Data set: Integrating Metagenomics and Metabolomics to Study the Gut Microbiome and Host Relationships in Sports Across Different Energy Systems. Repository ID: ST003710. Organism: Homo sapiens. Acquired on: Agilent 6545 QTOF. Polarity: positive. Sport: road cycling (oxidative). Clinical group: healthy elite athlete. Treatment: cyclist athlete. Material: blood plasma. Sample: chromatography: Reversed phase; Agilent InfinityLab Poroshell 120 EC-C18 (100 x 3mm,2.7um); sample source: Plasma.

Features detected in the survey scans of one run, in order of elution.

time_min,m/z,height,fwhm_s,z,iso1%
15.38,381.206,3.2e3,5,-,-
15.38,700.523,2.3e3,11,-,-
15.38,764.593,2.2e3,18,-,-
15.38,821.653,1.7e3,12,-,-
15.38,149.059,1.7e3,23,-,-
15.38,744.674,1.4e3,7,-,-
15.40,822.599,3.3e3,7,-,-
15.40,872.551,2.1e3,122,-,-
15.40,800.581,1.8e3,14,-,-
15.40,795.514,1.6e3,13,-,-
15.40,587.455,1.6e3,8,-,-
15.41,59.049,4.0e3,37,-,-
15.41,536.405,2.0e3,7,-,-
15.41,773.045,1.9e3,12,-,-
15.41,842.458,1.7e3,25,-,-
15.41,556.442,1.7e3,10,-,-
15.41,543.429,1.6e3,8,-,-
15.41,757.480,1.3e3,9,-,-
15.41,828.683,1.3e3,9,-,-
15.43,823.470,6.0e3,29,1,75
15.43,104.107,2.5e3,36,-,-
15.43,861.501,1.9e3,51,-,-
15.43,716.519,1.8e3,7,-,-
15.43,795.474,1.7e3,18,-,-
15.43,265.273,1.7e3,8,-,-
15.46,496.421,7.3e3,6,-,-
15.46,823.511,3.9e3,22,-,-
15.46,262.254,2.8e3,23,-,-
15.46,847.544,2.6e3,99,-,-
15.46,767.627,2.1e3,12,-,-
15.46,343.287,1.9e3,22,-,-
15.46,800.553,1.7e3,9,-,-
15.46,560.551,1.7e3,4,-,-
15.46,212.237,1.6e3,12,-,-
15.46,90.935,1.5e3,15,-,-
15.46,591.461,1.4e3,6,-,-
15.48,803.497,3.8e3,36,-,-
15.48,706.634,2.6e3,9,-,-
15.48,535.398,2.4e3,9,-,-
15.48,771.028,2.4e3,25,2,102
15.48,776.566,2.0e3,13,-,-
15.48,846.634,1.7e3,10,-,-
15.48,755.611,1.7e3,14,-,-
15.48,790.680,1.4e3,10,-,-
15.50,125.000,7.6e3,35,-,-
15.50,452.395,6.2e3,7,-,-
15.50,805.501,4.7e3,29,-,-
15.50,435.369,3.8e3,6,-,-
15.50,371.245,2.8e3,38,-,-
15.50,850.610,1.5e3,16,-,-
15.50,802.576,1.5e3,24,-,-
15.50,746.504,1.4e3,7,-,-
15.50,304.333,1.3e3,12,-,-
15.51,264.269,5.3e3,42,-,-
15.51,554.177,4.9e3,9,-,-
15.51,281.052,4.5e3,3,-,-
15.51,841.457,2.7e3,44,-,-
15.51,850.667,1.8e3,20,-,-
15.51,839.442,1.7e3,12,-,-
15.51,907.422,1.4e3,8,-,-
15.53,391.343,7.7e3,6,1,23
15.53,347.317,6.3e3,5,-,-
15.53,773.623,3.9e3,10,-,-
15.53,823.542,3.7e3,19,-,-
15.53,778.573,3.2e3,93,-,-
15.53,408.369,3.0e3,7,-,-
15.53,816.699,2.1e3,21,-,-
15.53,732.033,2.1e3,28,-,-
15.53,801.620,1.8e3,9,-,-
15.53,801.484,1.7e3,23,1,68
15.53,825.622,1.6e3,14,-,-
15.53,818.665,1.6e3,10,-,-
15.55,538.424,6.9e3,10,1,48
15.55,739.516,6.6e3,27,1,53
15.55,586.568,2.9e3,7,-,-
15.55,830.699,1.6e3,13,-,-
15.55,803.599,1.2e3,7,-,-
15.56,468.420,5.7e3,7,-,-
15.56,785.491,3.1e3,40,1,58
15.56,82.938,2.8e3,117,-,-
15.56,793.549,2.7e3,6,-,-
15.56,728.565,2.6e3,61,-,-
15.56,77.039,2.0e3,15,-,-
15.56,151.097,1.7e3,6,-,-
15.56,795.467,1.5e3,11,-,-
15.56,754.635,1.4e3,7,-,-
15.56,825.653,1.4e3,12,-,-
15.58,501.393,3.6e3,10,1,48
15.58,352.340,2.0e3,33,-,-
15.58,826.568,1.9e3,19,-,-
15.58,533.457,1.8e3,49,-,-
15.58,848.611,1.5e3,8,-,-
15.58,441.319,1.3e3,9,-,-
15.60,827.487,3.3e3,41,-,-
15.60,133.101,2.4e3,36,-,-
15.60,826.546,2.2e3,10,-,-
15.60,814.571,1.8e3,6,-,-
15.60,573.449,1.6e3,18,-,-
15.60,541.386,1.6e3,5,-,-
15.60,859.599,1.5e3,4,-,-
